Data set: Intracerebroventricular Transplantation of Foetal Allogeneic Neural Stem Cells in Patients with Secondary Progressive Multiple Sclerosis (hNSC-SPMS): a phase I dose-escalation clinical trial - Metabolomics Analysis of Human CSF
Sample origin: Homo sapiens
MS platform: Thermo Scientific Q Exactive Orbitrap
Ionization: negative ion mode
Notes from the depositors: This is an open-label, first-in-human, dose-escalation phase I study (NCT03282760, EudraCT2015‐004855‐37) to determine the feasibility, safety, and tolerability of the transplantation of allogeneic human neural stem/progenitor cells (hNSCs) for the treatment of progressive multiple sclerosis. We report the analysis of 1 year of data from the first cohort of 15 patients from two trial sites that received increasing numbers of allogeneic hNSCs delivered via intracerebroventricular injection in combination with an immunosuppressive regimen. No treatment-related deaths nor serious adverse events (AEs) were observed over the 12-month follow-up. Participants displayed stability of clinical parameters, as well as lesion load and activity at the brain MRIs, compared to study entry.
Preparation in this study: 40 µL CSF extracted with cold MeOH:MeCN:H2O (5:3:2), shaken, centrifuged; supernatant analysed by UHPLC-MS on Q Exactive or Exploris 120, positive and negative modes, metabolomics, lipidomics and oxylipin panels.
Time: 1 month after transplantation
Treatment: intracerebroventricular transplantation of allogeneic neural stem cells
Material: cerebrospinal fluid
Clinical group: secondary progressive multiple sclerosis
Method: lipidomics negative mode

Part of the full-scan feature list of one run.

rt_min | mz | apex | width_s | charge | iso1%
1.45 | 187.0866 | 1.3e4 | 5 | - | -
1.46 | 209.0304 | 9.8e4 | 4 | - | -
1.46 | 236.9918 | 9.1e4 | 118 | - | -
1.46 | 206.9961 | 8.9e4 | 6 | - | -
1.46 | 221.0485 | 7.4e4 | 7 | - | -
1.46 | 373.0628 | 5.5e4 | 3 | - | -
1.46 | 459.2024 | 5.4e4 | 4 | - | -
1.46 | 202.9870 | 5.0e4 | 75 | - | -
1.46 | 192.9805 | 4.2e4 | 8 | - | -
1.46 | 395.2440 | 3.8e4 | 5 | - | -
1.46 | 170.0813 | 3.0e4 | 44 | - | -
1.46 | 358.0141 | 2.4e4 | 4 | - | -
1.46 | 132.0442 | 1.7e4 | 24 | - | -
1.47 | 158.9743 | 1.2e5 | 3 | - | -
1.47 | 261.0417 | 1.2e5 | 6 | - | -
1.47 | 283.0855 | 1.1e5 | 8 | - | -
1.47 | 335.5712 | 1.0e5 | 8 | - | -
1.47 | 355.9985 | 7.3e4 | 6 | - | -
1.47 | 203.0289 | 6.9e4 | 33 | - | -
1.47 | 242.0384 | 6.6e4 | 9 | - | -
1.47 | 355.0005 | 3.6e4 | 6 | - | -
1.48 | 150.0661 | 8.3e4 | 5 | - | -
1.48 | 143.0450 | 7.9e4 | 5 | - | -
1.48 | 243.0354 | 6.2e4 | 6 | - | -
1.48 | 182.0815 | 5.5e4 | 85 | - | -
1.48 | 152.0705 | 4.0e4 | 6 | - | -
1.48 | 205.0973 | 3.9e4 | 8 | - | -
1.48 | 250.1558 | 3.6e4 | 14 | - | -
1.48 | 430.6869 | 3.5e4 | 8 | - | -
1.48 | 171.1130 | 3.5e4 | 53 | - | -
1.48 | 403.0530 | 3.3e4 | 6 | - | -
1.48 | 215.0090 | 3.1e4 | 11 | - | -
1.48 | 422.8507 | 2.0e4 | 4 | - | -
1.48 | 164.0819 | 7.4e4 | 7 | - | -
1.50 | 153.1023 | 8.6e4 | 51 | - | -
1.50 | 167.0816 | 6.6e4 | 60 | - | -
1.50 | 180.1020 | 3.7e4 | 15 | - | -
1.50 | 174.1126 | 2.1e4 | 28 | - | -
1.50 | 194.1175 | 2.1e4 | 4 | - | -
1.50 | 140.0705 | 9.9e4 | 5 | - | -
1.50 | 149.0709 | 8.0e4 | 36 | - | -
1.50 | 211.1084 | 6.0e4 | 49 | - | -
1.50 | 197.1290 | 4.6e4 | 44 | - | -
1.50 | 224.6758 | 4.3e4 | 5 | - | -
1.50 | 211.1446 | 4.3e4 | 15 | - | -
1.50 | 286.1663 | 3.9e4 | 8 | - | -
1.50 | 224.1403 | 3.8e4 | 54 | - | -
1.50 | 206.0927 | 2.9e4 | 11 | - | -
1.50 | 173.1175 | 1.7e4 | 30 | - | -
1.51 | 238.6775 | 1.2e5 | 6 | - | -
1.51 | 223.6815 | 6.2e4 | 8 | - | -
1.51 | 241.1808 | 3.9e4 | 13 | - | -
1.51 | 165.1023 | 2.5e4 | 6 | - | -
1.51 | 199.1083 | 2.2e4 | 3 | - | -
1.51 | 382.0724 | 2.1e4 | 3 | - | -
1.52 | 137.0708 | 9.2e4 | 61 | - | -
1.52 | 199.1332 | 3.5e4 | 55 | - | -
1.52 | 377.9854 | 2.6e4 | 29 | - | -
1.52 | 140.0705 | 7.7e4 | 2 | - | -
1.52 | 213.1492 | 3.9e4 | 20 | - | -
1.52 | 188.1286 | 3.4e4 | 22 | - | -
1.52 | 376.9878 | 3.2e4 | 5 | - | -
1.52 | 222.3182 | 2.7e4 | 4 | - | -
1.52 | 185.0923 | 2.5e4 | 17 | - | -
1.52 | 270.1463 | 2.5e4 | 5 | - | -
1.52 | 194.9049 | 2.2e4 | 5 | - | -
1.52 | 152.9671 | 1.1e4 | 3 | - | -
1.53 | 497.1672 | 2.4e4 | 3 | - | -
1.53 | 143.9903 | 2.0e4 | 3 | - | -
1.53 | 156.1019 | 1.6e4 | 28 | - | -
1.54 | 157.0346 | 5.2e4 | 37 | - | -
1.54 | 198.1130 | 2.7e4 | 108 | - | -
1.54 | 237.1238 | 2.6e4 | 3 | - | -
1.54 | 187.0868 | 1.7e4 | 25 | - | -
1.55 | 198.0764 | 1.2e4 | 13 | - | -
1.55 | 136.0503 | 1.2e4 | 4 | - | -
1.55 | 499.0901 | 2.0e4 | 9 | - | -
1.55 | 302.0223 | 1.9e4 | 3 | - | -
1.55 | 229.1092 | 1.8e4 | 22 | - | -
1.55 | 131.0602 | 1.8e4 | 19 | - | -
1.55 | 142.0191 | 1.3e4 | 23 | - | -
1.56 | 174.9538 | 1.6e4 | 25 | - | -
1.56 | 194.9813 | 1.3e4 | 3 | - | -
1.56 | 168.1134 | 1.1e4 | 16 | - | -
1.56 | 128.0704 | 8.0e3 | 3 | - | -
1.57 | 211.1333 | 3.6e4 | 8 | - | -
1.57 | 201.0613 | 3.4e4 | 54 | - | -
1.57 | 335.9752 | 2.3e4 | 6 | - | -
1.57 | 169.0860 | 1.4e4 | 22 | - | -
1.57 | 169.0608 | 1.3e4 | 14 | - | -
1.57 | 243.1249 | 1.2e4 | 13 | - | -
1.57 | 168.0768 | 1.1e4 | 9 | - | -
1.57 | 212.1035 | 2.8e4 | 43 | - | -
1.57 | 257.1508 | 1.8e4 | 8 | - | -
1.57 | 174.0011 | 1.5e4 | 27 | - | -
1.57 | 281.1510 | 1.5e4 | 12 | - | -
1.57 | 285.0268 | 1.3e4 | 19 | - | -
1.57 | 168.0017 | 1.2e4 | 10 | - | -
1.57 | 126.0547 | 1.2e4 | 12 | - | -
1.57 | 191.1182 | 1.0e4 | 9 | - | -
1.57 | 166.0612 | 9.3e3 | 2 | - | -
1.58 | 361.0123 | 1.3e4 | 7 | - | -
1.58 | 305.1976 | 1.2e4 | 2 | - | -
1.58 | 252.1349 | 1.2e4 | 7 | - | -
1.58 | 164.8945 | 1.1e4 | 12 | - | -
1.58 | 134.0348 | 1.1e4 | 8 | - | -
1.58 | 157.0506 | 9.5e3 | 3 | - | -
1.58 | 183.1020 | 9.1e3 | 6 | - | -
1.58 | 128.0340 | 8.9e3 | 6 | - | -
1.59 | 172.1414 | 1.2e4 | 6 | - | -
1.59 | 238.1446 | 1.1e4 | 2 | - | -
1.59 | 187.0090 | 6.9e4 | 91 | - | -
1.59 | 250.1194 | 1.8e4 | 20 | - | -
1.59 | 179.1181 | 1.1e4 | 11 | - | -
1.59 | 327.1930 | 1.1e4 | 14 | - | -
1.59 | 274.1566 | 1.1e4 | 5 | - | -
1.59 | 226.1558 | 1.0e4 | 5 | - | -
1.59 | 211.1702 | 8.6e3 | 4 | - | -
1.59 | 218.9584 | 8.0e3 | 4 | - | -
1.59 | 324.1933 | 7.3e3 | 5 | - | -
1.60 | 239.4429 | 2.8e4 | 3 | - | -
1.60 | 294.1825 | 1.2e4 | 6 | - | -
1.60 | 392.9655 | 1.2e4 | 8 | - | -
1.60 | 278.1879 | 9.9e3 | 4 | - | -
1.60 | 139.0501 | 9.4e3 | 8 | - | -
1.60 | 170.0926 | 8.6e3 | 4 | - | -
1.61 | 191.9831 | 6.0e4 | 68 | - | -
1.61 | 226.0065 | 6.0e4 | 7 | - | -
1.61 | 203.0931 | 1.9e4 | 16 | - | -
1.61 | 235.1200 | 1.6e4 | 13 | - | -
1.61 | 303.0028 | 1.5e4 | 7 | - | -
1.61 | 231.1247 | 1.4e4 | 24 | - | -
1.61 | 219.1247 | 1.4e4 | 13 | - | -
1.61 | 238.1197 | 1.3e4 | 19 | - | -
1.61 | 204.9032 | 1.2e4 | 10 | - | -
1.61 | 524.1353 | 1.2e4 | 3 | - | -
1.61 | 427.0499 | 1.2e4 | 4 | - | -
1.61 | 284.9912 | 1.1e4 | 6 | - | -
1.61 | 146.0812 | 1.0e4 | 8 | - | -
1.61 | 175.1331 | 1.0e4 | 3 | - | -
1.61 | 135.0439 | 9.9e3 | 7 | - | -
1.61 | 379.0036 | 9.0e3 | 4 | - | -
1.61 | 158.0352 | 8.9e3 | 3 | - | -
1.61 | 189.0774 | 1.2e4 | 15 | - | -
1.61 | 249.1240 | 1.2e4 | 17 | - | -
1.61 | 178.0866 | 1.2e4 | 8 | - | -
1.62 | 216.1236 | 1.9e4 | 28 | - | -
1.62 | 365.0317 | 1.6e4 | 28 | - | -
1.63 | 375.0599 | 9.4e3 | 6 | - | -
1.63 | 149.0597 | 8.8e3 | 4 | - | -
1.64 | 307.1916 | 9.3e4 | 5 | 1 | 20
1.64 | 284.0305 | 1.4e4 | 20 | - | -
1.64 | 189.0065 | 1.3e4 | 8 | - | -
1.64 | 247.1199 | 1.1e4 | 5 | - | -
1.64 | 241.1192 | 1.1e4 | 8 | - | -
1.64 | 240.1606 | 1.1e4 | 12 | - | -
1.64 | 441.0174 | 1.0e4 | 3 | - | -
1.64 | 251.1511 | 9.4e3 | 8 | - | -
1.64 | 200.7271 | 9.1e3 | 3 | - | -
1.64 | 182.1008 | 7.6e3 | 3 | - | -
1.64 | 259.1660 | 7.6e3 | 2 | - | -
1.64 | 258.1355 | 6.9e3 | 4 | - | -
1.64 | 259.1201 | 1.4e4 | 24 | - | -
1.64 | 318.9949 | 7.9e3 | 4 | - | -
1.65 | 222.9356 | 1.6e4 | 9 | - | -
1.65 | 460.2062 | 9.3e3 | 5 | - | -
1.65 | 272.1409 | 8.2e3 | 3 | - | -
1.66 | 223.1083 | 1.9e4 | 18 | - | -
1.66 | 159.0666 | 1.2e4 | 11 | - | -
1.66 | 239.1653 | 1.1e4 | 3 | - | -
1.66 | 282.1826 | 1.0e4 | 6 | - | -
1.67 | 345.0685 | 1.2e4 | 2 | - | -
1.67 | 156.0557 | 9.2e3 | 5 | - | -
1.67 | 150.0549 | 2.1e4 | 42 | - | -
1.67 | 498.0935 | 1.4e4 | 9 | - | -
1.67 | 192.1022 | 1.2e4 | 15 | - | -
1.67 | 244.1555 | 1.1e4 | 7 | - | -
1.67 | 523.0812 | 1.1e4 | 6 | - | -
1.67 | 245.1294 | 9.5e3 | 3 | - | -
1.68 | 179.0929 | 1.4e4 | 26 | - | -
1.68 | 405.2857 | 1.0e4 | 2 | - | -
1.68 | 417.1922 | 9.3e3 | 4 | - | -
1.69 | 395.0688 | 1.1e5 | 4 | 1 | 42
1.69 | 224.0322 | 1.1e5 | 17 | - | -
1.69 | 135.0471 | 7.5e4 | 5 | - | -
1.69 | 159.9447 | 6.8e4 | 4 | - | -
1.69 | 301.0406 | 6.5e4 | 4 | - | -
1.69 | 173.0243 | 6.0e4 | 3 | - | -
1.69 | 179.9042 | 5.3e4 | 4 | - | -
1.69 | 349.0555 | 3.3e4 | 5 | - | -
1.69 | 137.0264 | 3.1e4 | 4 | - | -
1.69 | 393.9628 | 2.1e4 | 20 | - | -
1.69 | 429.0192 | 1.9e4 | 4 | - | -
1.69 | 264.9831 | 1.8e4 | 5 | - | -
1.69 | 351.0521 | 1.6e4 | 6 | - | -
1.69 | 378.9840 | 1.5e4 | 25 | - | -
1.69 | 198.1241 | 1.4e4 | 14 | - | -
1.69 | 158.8577 | 1.3e4 | 5 | - | -
1.69 | 287.9944 | 1.3e4 | 14 | - | -
1.69 | 183.1381 | 1.3e4 | 5 | - | -
1.69 | 178.5022 | 1.1e4 | 2 | - | -
1.69 | 297.1820 | 1.1e4 | 9 | - | -
1.69 | 157.7898 | 9.0e3 | 2 | - | -
1.69 | 184.1082 | 8.7e3 | 4 | - | -
1.69 | 316.0571 | 8.9e4 | 6 | - | -
1.69 | 317.0716 | 8.3e4 | 4 | - | -
1.69 | 317.0544 | 5.1e4 | 18 | - | -
1.69 | 430.0171 | 3.0e4 | 5 | - | -
1.69 | 431.0173 | 1.8e4 | 3 | - | -
1.69 | 191.0931 | 1.8e4 | 27 | - | -
1.69 | 296.5186 | 1.7e4 | 3 | - | -
1.69 | 252.1352 | 1.4e4 | 15 | - | -
1.69 | 387.0972 | 1.1e4 | 4 | - | -
1.69 | 376.0425 | 1.0e4 | 3 | - | -
1.70 | 312.4981 | 2.7e4 | 6 | - | -
1.70 | 281.0162 | 1.6e4 | 7 | - | -
1.70 | 229.1194 | 1.2e4 | 5 | - | -
1.70 | 156.9800 | 1.1e4 | 4 | - | -
1.71 | 332.0521 | 5.8e4 | 6 | - | -
1.71 | 313.6565 | 3.7e4 | 4 | - | -
1.71 | 297.5810 | 3.3e4 | 5 | - | -
1.71 | 261.1356 | 1.7e4 | 31 | - | -
1.71 | 180.0770 | 1.4e4 | 8 | - | -
1.71 | 184.0095 | 1.4e4 | 23 | - | -
1.71 | 206.1292 | 1.3e4 | 11 | - | -
1.71 | 235.1089 | 1.0e4 | 3 | - | -
1.71 | 333.0491 | 4.1e4 | 5 | - | -
1.71 | 237.0437 | 1.9e4 | 14 | - | -
1.71 | 274.1565 | 1.6e4 | 5 | - | -
1.71 | 288.1818 | 1.5e4 | 12 | - | -
1.71 | 449.0618 | 1.4e4 | 3 | - | -
1.71 | 263.1401 | 1.0e4 | 10 | - | -
1.71 | 292.1672 | 8.9e3 | 4 | - | -
1.71 | 226.0115 | 8.7e3 | 2 | - | -
1.71 | 146.0236 | 8.4e3 | 3 | - | -
1.72 | 233.1545 | 1.2e5 | 5 | 1 | 18
1.72 | 268.1665 | 1.3e4 | 3 | - | -
1.72 | 466.1121 | 1.1e4 | 3 | - | -
1.72 | 254.1508 | 9.9e3 | 2 | - | -
1.73 | 223.0816 | 1.6e4 | 10 | - | -
1.73 | 524.1121 | 1.5e4 | 23 | - | -
1.73 | 182.1178 | 1.1e4 | 18 | - | -
1.73 | 179.0558 | 1.1e4 | 2 | - | -
1.73 | 353.2002 | 1.6e4 | 9 | - | -
1.73 | 313.1650 | 1.6e4 | 7 | - | -
1.73 | 281.2490 | 1.4e4 | 25 | - | -
1.73 | 127.0500 | 9.5e3 | 2 | - | -
1.73 | 571.1106 | 8.0e3 | 2 | - | -
1.73 | 179.0704 | 7.9e3 | 4 | - | -
1.74 | 459.2029 | 6.5e4 | 5 | 1 | 29
1.74 | 220.9954 | 4.1e4 | 49 | - | -
1.74 | 271.1663 | 9.7e3 | 5 | - | -
1.75 | 525.2494 | 7.2e4 | 17 | - | -
1.75 | 208.9499 | 1.6e4 | 26 | - | -
1.75 | 257.2396 | 1.2e4 | 11 | - | -
1.76 | 449.1737 | 2.5e4 | 3 | - | -
1.76 | 329.0733 | 1.5e4 | 5 | - | -
1.76 | 241.1193 | 1.4e4 | 5 | - | -
1.76 | 142.0862 | 1.3e4 | 23 | - | -
1.76 | 264.1716 | 1.3e4 | 23 | - | -
1.76 | 247.1700 | 1.2e4 | 2 | - | -
1.76 | 294.1825 | 1.2e4 | 3 | - | -
1.76 | 290.1516 | 7.6e3 | 5 | - | -
1.76 | 284.9915 | 1.1e4 | 3 | - | -
1.76 | 306.1821 | 9.3e3 | 4 | - | -
1.77 | 395.2441 | 5.7e4 | 5 | 1 | 26
1.77 | 315.0216 | 1.7e4 | 7 | - | -
1.77 | 177.9673 | 1.6e4 | 28 | - | -
1.77 | 158.0352 | 8.5e3 | 4 | - | -
1.78 | 253.1554 | 2.2e4 | 2 | - | -
1.78 | 223.1198 | 1.7e4 | 12 | - | -
1.78 | 303.0218 | 1.3e4 | 15 | - | -
1.78 | 278.1511 | 1.2e4 | 10 | - | -
1.78 | 160.0969 | 1.2e4 | 11 | - | -
1.78 | 270.1542 | 8.9e3 | 4 | - | -
1.78 | 189.0065 | 8.8e3 | 4 | - | -
1.78 | 168.0187 | 3.3e4 | 6 | - | -
1.78 | 286.0649 | 2.5e4 | 8 | - | -
1.78 | 222.6842 | 2.1e4 | 3 | - | -
1.78 | 291.1248 | 1.4e4 | 2 | - | -
1.78 | 523.0815 | 1.3e4 | 8 | - | -
1.78 | 178.0866 | 1.2e4 | 8 | - | -
1.78 | 134.0599 | 1.2e4 | 4 | - | -
1.78 | 344.9989 | 1.1e4 | 14 | - | -
1.78 | 208.0972 | 1.1e4 | 2 | - | -
1.78 | 135.0441 | 1.1e4 | 13 | - | -
1.78 | 179.1181 | 1.0e4 | 6 | - | -
1.78 | 281.1067 | 1.0e4 | 5 | - | -
1.78 | 204.1234 | 9.7e3 | 6 | - | -
1.79 | 209.0667 | 4.5e4 | 8 | - | -
1.79 | 177.0774 | 3.3e4 | 7 | - | -
1.79 | 526.2525 | 2.7e4 | 16 | - | -
1.79 | 210.0295 | 1.6e4 | 6 | - | -
1.79 | 277.1562 | 1.2e4 | 11 | - | -
1.79 | 184.1083 | 1.1e4 | 8 | - | -
1.79 | 701.3335 | 9.8e3 | 3 | - | -
1.80 | 381.0714 | 1.1e5 | 5 | 1 | 30
1.80 | 416.0195 | 4.4e4 | 6 | - | -
1.80 | 287.0621 | 2.2e4 | 8 | - | -
1.80 | 299.6202 | 1.9e4 | 4 | - | -
1.80 | 298.5400 | 1.7e4 | 7 | - | -
1.80 | 194.9811 | 1.1e4 | 7 | - | -
1.80 | 276.1357 | 1.0e4 | 4 | - | -
1.80 | 171.0766 | 8.4e3 | 4 | - | -
1.80 | 144.0556 | 8.4e3 | 4 | - | -
1.81 | 270.2155 | 1.7e4 | 19 | - | -
1.81 | 269.0132 | 1.6e4 | 5 | - | -
1.81 | 271.9408 | 1.5e4 | 29 | - | -
1.81 | 307.1587 | 1.4e4 | 5 | - | -
1.81 | 197.1540 | 1.1e4 | 10 | - | -
1.81 | 214.0981 | 9.9e3 | 5 | - | -
1.82 | 144.1018 | 1.6e4 | 26 | - | -
1.82 | 308.1618 | 1.5e4 | 21 | - | -
1.82 | 313.1770 | 1.1e4 | 4 | - | -
1.82 | 171.0665 | 1.0e4 | 6 | - | -
1.82 | 282.1827 | 1.0e4 | 3 | - | -
1.82 | 229.9294 | 9.2e3 | 3 | - | -
1.82 | 257.1756 | 8.2e3 | 2 | - | -
1.82 | 719.3436 | 1.3e4 | 3 | - | -
1.82 | 232.9244 | 1.2e4 | 2 | - | -
1.82 | 218.1293 | 1.2e4 | 9 | - | -
1.82 | 247.1449 | 9.2e3 | 6 | - | -
1.82 | 218.0932 | 7.5e3 | 2 | - | -
1.83 | 377.0038 | 1.1e5 | 3 | 1 | 31
1.83 | 304.9647 | 2.6e4 | 3 | - | -
1.83 | 253.0751 | 2.0e4 | 8 | - | -
1.83 | 243.0599 | 1.5e4 | 6 | - | -
1.83 | 206.1292 | 1.2e4 | 5 | - | -
1.83 | 127.0500 | 1.1e4 | 4 | - | -
1.84 | 293.1799 | 4.5e4 | 4 | - | -
1.84 | 145.0759 | 1.2e4 | 14 | - | -
1.84 | 186.1574 | 1.1e4 | 5 | - | -
1.84 | 240.1606 | 8.9e3 | 5 | - | -
1.85 | 265.1480 | 9.6e4 | 15 | 1 | 24
1.85 | 327.1924 | 1.6e4 | 3 | - | -
1.85 | 294.1826 | 1.6e4 | 10 | - | -
1.85 | 168.0017 | 1.3e4 | 13 | - | -
1.85 | 283.1556 | 1.2e4 | 7 | - | -
1.85 | 172.1415 | 9.6e3 | 3 | - | -
1.85 | 238.6775 | 1.8e4 | 5 | - | -
1.85 | 445.1999 | 1.7e4 | 5 | - | -
1.85 | 360.0168 | 1.5e4 | 27 | - | -
1.85 | 375.1815 | 1.1e4 | 3 | - | -
1.85 | 198.0765 | 1.1e4 | 5 | - | -
1.85 | 184.1336 | 8.0e3 | 3 | - | -
1.86 | 333.1385 | 4.8e4 | 5 | - | -
1.86 | 271.2281 | 3.4e4 | 24 | - | -
1.86 | 250.1447 | 1.6e4 | 5 | - | -
1.87 | 326.1876 | 6.1e4 | 5 | - | -
1.87 | 327.1805 | 1.4e4 | 3 | - | -
1.87 | 225.1855 | 1.4e4 | 14 | - | -
1.87 | 225.1493 | 1.4e4 | 26 | - | -
1.87 | 303.0209 | 1.3e4 | 3 | - | -
1.87 | 134.0599 | 1.1e4 | 10 | - | -
1.87 | 243.1351 | 1.1e4 | 13 | - | -
1.87 | 235.1089 | 1.0e4 | 6 | - | -
1.87 | 222.6841 | 3.0e4 | 9 | - | -
1.87 | 429.3007 | 2.3e4 | 5 | - | -
1.87 | 305.2159 | 1.5e4 | 8 | - | -
1.87 | 296.5181 | 1.4e4 | 3 | - | -
1.87 | 281.0152 | 1.2e4 | 4 | - | -
1.87 | 277.1668 | 7.7e3 | 2 | - | -
1.88 | 283.9947 | 1.5e4 | 13 | - | -
1.88 | 377.0220 | 1.4e4 | 14 | - | -
1.88 | 261.1455 | 1.2e4 | 5 | - | -
1.88 | 194.9811 | 1.0e4 | 3 | - | -
1.88 | 159.0554 | 8.8e3 | 5 | - | -
1.89 | 140.0817 | 1.5e4 | 3 | - | -
1.89 | 235.1200 | 1.3e4 | 10 | - | -
1.89 | 746.1379 | 1.1e4 | 3 | - | -
1.89 | 321.0507 | 9.4e3 | 2 | - | -
1.89 | 318.0546 | 9.4e3 | 3 | - | -
1.89 | 295.1665 | 8.7e3 | 6 | - | -
1.89 | 134.0348 | 8.7e3 | 7 | - | -
1.89 | 302.0054 | 3.0e4 | 7 | - | -
1.89 | 180.0770 | 1.2e4 | 7 | - | -
1.89 | 252.1604 | 8.6e3 | 3 | - | -
1.89 | 157.7897 | 7.7e3 | 2 | - | -
1.90 | 277.1843 | 8.0e4 | 17 | 1 | 22
1.90 | 349.0554 | 3.7e4 | 14 | - | -
1.90 | 221.1543 | 3.0e4 | 15 | - | -
1.90 | 499.0723 | 1.3e4 | 5 | - | -
1.90 | 313.2371 | 1.1e4 | 5 | - | -
1.90 | 136.0504 | 1.1e4 | 10 | - | -
1.90 | 237.1608 | 1.0e4 | 5 | - | -
1.90 | 257.2396 | 1.0e4 | 4 | - | -
1.90 | 287.1517 | 9.6e3 | 5 | - | -
1.91 | 302.0229 | 2.5e4 | 7 | - | -
1.91 | 375.0964 | 1.9e4 | 5 | - | -
1.91 | 303.0028 | 1.6e4 | 7 | - | -
1.91 | 333.2283 | 1.5e4 | 2 | - | -
1.91 | 226.1080 | 1.5e4 | 22 | - | -
1.91 | 244.1554 | 1.5e4 | 14 | - | -
1.91 | 526.0907 | 1.4e4 | 5 | - | -
1.91 | 242.0384 | 1.3e4 | 5 | - | -
1.91 | 236.1042 | 1.3e4 | 6 | - | -
1.91 | 341.0739 | 1.2e4 | 3 | - | -
1.91 | 313.1646 | 1.1e4 | 4 | - | -
1.91 | 387.0972 | 1.1e4 | 2 | - | -
1.91 | 243.1248 | 1.1e4 | 8 | - | -
